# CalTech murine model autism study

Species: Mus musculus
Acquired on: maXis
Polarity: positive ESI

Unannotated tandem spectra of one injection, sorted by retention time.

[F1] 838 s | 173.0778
{90.9745, 12}
{101.1016, 6}
{114.0728, 12}
{130.0622, 22}
{150.9746, 10}
{173.0765, 100}

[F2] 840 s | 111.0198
{88.0035, 74}
{98.0032, 64}
{106.0142, 100}
{109.0167, 95}

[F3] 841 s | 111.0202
{98.0097, 58}
{107.0120, 53}
{109.0147, 100}

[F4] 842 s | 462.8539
{90.9753, 20}
{97.0995, 17}
{124.0491, 11}
{145.0055, 11}
{158.9654, 89}
{161.0200, 13}
{166.0616, 9}
{184.8930, 7}
{190.9089, 14}
{216.9263, 7}
{223.9440, 7}
{225.0164, 8}
{226.9204, 10}
{226.9503, 100}
{227.9559, 8}
{239.9803, 13}
{268.9676, 7}
{277.1428, 15}
{294.9443, 10}
{296.8630, 11}
{298.8701, 8}
{309.1489, 12}
{327.7748, 20}
{332.0846, 8}
{335.0423, 13}
{377.1517, 9}
{379.0023, 9}
{386.9814, 10}
{397.2612, 9}
{401.1308, 9}
{419.2603, 12}
{420.1302, 9}
{457.3465, 5}
{460.3833, 7}
{461.2772, 8}
{461.3130, 12}

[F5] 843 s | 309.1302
{90.9753, 8}
{107.9666, 5}
{130.1249, 4}
{184.8799, 6}
{220.1111, 5}
{226.9471, 4}
{233.1897, 9}
{249.1097, 4}
{249.1638, 7}
{250.9343, 9}
{252.1089, 5}
{268.0699, 5}
{271.1756, 9}
{307.0991, 5}
{307.1541, 28}
{309.1316, 100}

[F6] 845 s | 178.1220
{91.0556, 14}
{110.0572, 9}
{119.0499, 34}
{120.0820, 7}
{133.0728, 11}
{135.9234, 9}
{135.9946, 11}
{137.0962, 14}
{138.1061, 11}
{162.0871, 13}
{163.0759, 9}
{178.1247, 100}

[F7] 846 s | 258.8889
{90.9766, 100}
{104.0091, 8}
{152.0926, 10}
{161.0960, 10}
{175.0719, 10}
{177.0901, 9}
{190.8998, 4}
{203.1044, 12}
{206.1359, 7}
{257.0776, 8}
{257.1329, 10}
{257.1748, 27}
{257.2069, 7}

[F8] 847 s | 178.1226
{91.0442, 9}
{119.0496, 21}
{119.9515, 9}
{120.1516, 4}
{134.0816, 5}
{135.9291, 10}
{137.1029, 8}
{151.1197, 10}
{162.0853, 8}
{167.9788, 7}
{178.1247, 100}

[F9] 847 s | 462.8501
{82.9486, 6}
{90.9761, 44}
{107.9625, 5}
{120.9912, 5}
{158.9645, 25}
{172.0969, 7}
{189.0212, 7}
{206.1249, 5}
{226.9515, 100}
{228.9575, 5}
{249.0023, 3}
{268.9729, 5}
{284.8113, 8}
{326.8631, 4}
{326.9502, 7}
{327.8853, 4}
{330.2092, 6}
{336.9880, 5}
{340.0885, 5}
{346.9579, 5}
{350.8090, 4}
{389.8816, 4}
{394.0462, 6}
{396.0421, 3}
{397.0602, 6}
{402.0098, 4}
{425.9845, 8}
{452.3132, 5}
{461.2227, 6}
{461.3246, 4}

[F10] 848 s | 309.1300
{90.9797, 17}
{91.9801, 15}
{158.9610, 9}
{162.9977, 9}
{165.1303, 10}
{179.1626, 10}
{183.9565, 7}
{231.0394, 7}
{243.1488, 9}
{261.9760, 6}
{270.8737, 8}
{291.2437, 12}
{307.1540, 6}
{307.2817, 9}
{309.1273, 100}

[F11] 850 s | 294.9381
{90.9770, 68}
{110.0998, 6}
{137.0903, 7}
{156.9827, 7}
{158.0674, 4}
{158.9638, 91}
{160.9689, 8}
{161.0834, 4}
{176.9776, 6}
{179.0595, 11}
{211.0972, 6}
{224.9367, 5}
{226.9523, 100}
{227.9682, 9}
{237.1080, 7}
{254.2884, 8}
{270.9761, 8}
{293.1048, 6}
{293.1374, 11}

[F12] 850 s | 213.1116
{105.0725, 5}
{131.0849, 4}
{145.0430, 7}
{153.0684, 5}
{169.0674, 6}
{170.1252, 6}
{195.1273, 5}
{213.1111, 100}

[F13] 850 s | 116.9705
{116.0619, 6}
{116.1056, 27}
{116.9718, 100}

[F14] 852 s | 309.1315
{90.9787, 14}
{107.9626, 10}
{175.0434, 11}
{175.9912, 14}
{185.1098, 8}
{197.1069, 12}
{226.9514, 9}
{228.9676, 5}
{238.8941, 7}
{241.0043, 11}
{243.9096, 7}
{262.8784, 17}
{266.9814, 10}
{288.1126, 7}
{306.7982, 5}
{307.2220, 6}
{307.3092, 9}
{309.1342, 100}

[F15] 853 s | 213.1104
{130.0873, 100}
{131.0224, 43}
{149.0944, 93}
{172.0988, 89}
{183.0940, 61}

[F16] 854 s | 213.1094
{101.0950, 12}
{125.0496, 6}
{130.0862, 16}
{131.0901, 4}
{146.0515, 6}
{171.0819, 6}
{173.1234, 6}
{194.1141, 8}
{197.1071, 7}
{202.0025, 7}
{213.1104, 100}

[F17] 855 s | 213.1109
{130.0647, 7}
{130.0884, 9}
{131.0256, 4}
{191.9662, 6}
{195.0907, 5}
{196.1236, 6}
{213.1086, 100}

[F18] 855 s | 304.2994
{91.0536, 9}
{101.0693, 8}
{178.1380, 5}
{180.0820, 4}
{190.0149, 8}
{212.2028, 5}
{212.2351, 20}
{212.8289, 4}
{213.2527, 4}
{236.9864, 7}
{255.0443, 4}
{262.8992, 6}
{304.2959, 100}

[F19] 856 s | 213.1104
{111.8416, 8}
{123.1179, 4}
{130.0884, 7}
{133.0847, 5}
{213.1125, 100}

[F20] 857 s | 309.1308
{80.9471, 8}
{137.0568, 11}
{162.9981, 8}
{175.0342, 6}
{175.1046, 7}
{214.0750, 9}
{226.9488, 7}
{243.9409, 8}
{261.9816, 8}
{307.1339, 9}
{307.1919, 7}
{309.1302, 100}

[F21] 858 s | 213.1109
{101.0693, 6}
{145.0938, 4}
{170.1922, 10}
{186.0291, 6}
{213.1107, 100}

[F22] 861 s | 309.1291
{80.9455, 11}
{140.9067, 11}
{174.0108, 11}
{184.8847, 12}
{210.1264, 9}
{247.0863, 10}
{250.9495, 16}
{252.1260, 9}
{267.1083, 11}
{267.8796, 9}
{274.0961, 8}
{307.1107, 5}
{309.1280, 100}

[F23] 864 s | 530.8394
{75.0780, 15}
{90.9780, 32}
{124.0870, 5}
{158.9645, 46}
{162.9946, 11}
{184.0630, 6}
{188.9970, 8}
{191.0278, 6}
{196.8651, 4}
{199.0978, 9}
{209.0555, 8}
{215.0969, 8}
{216.9225, 7}
{226.9179, 7}
{226.9503, 100}
{228.9484, 5}
{259.0591, 9}
{272.8089, 6}
{288.0639, 8}
{294.0085, 9}
{294.9407, 14}
{297.1180, 12}
{302.0613, 8}
{319.9395, 6}
{325.1627, 6}
{329.1043, 6}
{336.8026, 7}
{359.2235, 7}
{362.9201, 5}
{394.9158, 7}
{395.0372, 5}
{460.8987, 5}
{460.9581, 5}
{522.6655, 8}
{527.5101, 7}
{528.3938, 6}

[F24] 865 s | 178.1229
{108.0783, 8}
{119.0432, 11}
{135.0870, 6}
{137.1068, 4}
{161.1056, 11}
{178.1245, 100}

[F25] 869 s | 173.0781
{129.9526, 6}
{130.0545, 16}
{133.9776, 8}
{157.0742, 6}
{173.0775, 100}

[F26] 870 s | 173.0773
{85.0718, 7}
{130.0565, 6}
{173.0776, 100}

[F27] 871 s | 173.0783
{90.9769, 3}
{130.0634, 7}
{131.0651, 5}
{173.0777, 100}

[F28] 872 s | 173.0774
{101.0594, 10}
{113.0320, 9}
{130.0616, 9}
{131.8645, 7}
{173.0770, 100}

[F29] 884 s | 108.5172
{78.0614, 15}
{80.9391, 13}
{81.0668, 16}
{87.0049, 12}
{88.0067, 23}
{89.9543, 22}
{94.0105, 16}
{96.0081, 33}
{98.0119, 100}
{99.9919, 8}
{100.0135, 14}
{107.0072, 17}

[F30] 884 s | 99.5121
{78.9983, 6}
{83.9980, 3}
{87.0032, 6}
{88.0039, 39}
{89.0013, 4}
{89.9537, 3}
{90.9446, 2}
{92.9471, 2}
{93.9576, 2}
{96.9853, 3}
{97.0087, 100}
{97.0771, 4}
{98.0082, 16}

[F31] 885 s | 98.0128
{77.9981, 21}
{87.9992, 25}
{98.0137, 100}

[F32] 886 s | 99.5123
{74.9384, 3}
{78.9981, 6}
{87.0032, 6}
{87.9790, 3}
{88.0041, 21}
{88.0233, 4}
{88.0611, 3}
{89.0023, 7}
{91.0069, 3}
{92.9430, 4}
{96.0104, 13}
{97.0097, 100}
{97.1281, 2}
{98.0061, 15}

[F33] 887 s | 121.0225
{77.9925, 44}
{78.9289, 77}
{79.0222, 55}
{84.9578, 44}
{88.0242, 100}
{96.9105, 27}
{96.9383, 39}
{97.0889, 16}
{98.9428, 28}
{103.0570, 27}
{104.0124, 43}
{107.0185, 39}
{109.0213, 93}
{111.0217, 39}
{112.0156, 43}
{113.8526, 47}
{114.9779, 27}
{115.9702, 43}
{116.9734, 49}
{117.9583, 63}
{118.9676, 37}
{121.0229, 40}

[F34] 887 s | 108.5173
{76.9995, 4}
{78.0125, 10}
{84.0053, 5}
{87.0048, 6}
{88.0024, 5}
{88.9508, 4}
{89.0057, 13}
{92.9473, 3}
{95.0120, 5}
{97.0110, 10}
{97.9509, 8}
{98.0133, 100}
{98.1097, 4}
{98.9497, 5}
{100.0139, 8}
{102.0116, 7}
{104.9988, 8}
{106.0152, 21}

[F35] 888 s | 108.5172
{78.9979, 4}
{86.0050, 20}
{87.0041, 50}
{87.1108, 6}
{89.0080, 10}
{94.0127, 5}
{95.0128, 21}
{96.0089, 45}
{97.0090, 31}
{98.0128, 100}
{100.0186, 4}
{102.0106, 5}
{106.0164, 15}
{107.0085, 9}

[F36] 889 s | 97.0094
{78.9957, 17}
{85.0066, 16}
{86.0058, 75}
{87.0041, 67}
{88.0041, 27}
{88.9519, 11}
{94.0095, 44}
{95.0109, 43}
{97.0098, 100}

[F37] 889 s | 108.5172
{77.0015, 5}
{77.9977, 4}
{82.9962, 4}
{86.0067, 39}
{87.0042, 100}
{93.0120, 4}
{95.0126, 24}
{96.0096, 64}
{97.0119, 8}
{98.0138, 59}
{98.0601, 3}
{98.9557, 3}
{99.9472, 5}
{104.9973, 3}
{105.0125, 5}

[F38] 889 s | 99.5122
{74.9377, 3}
{77.0001, 2}
{77.9983, 8}
{78.9989, 7}
{83.9926, 2}
{87.0043, 79}
{87.9126, 1}
{88.0041, 62}
{89.0023, 5}
{89.9505, 1}
{90.9475, 6}
{92.9485, 1}
{96.0092, 62}
{97.0098, 100}
{98.0074, 17}

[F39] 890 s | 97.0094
{85.0058, 25}
{86.0096, 18}
{87.0045, 100}
{88.0050, 23}
{89.9616, 7}
{90.9471, 31}
{95.0118, 32}
{97.0114, 26}

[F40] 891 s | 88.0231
{74.9408, 8}
{77.0018, 12}
{78.0010, 21}
{79.0263, 5}
{82.9974, 4}
{86.0065, 100}
{86.1102, 7}
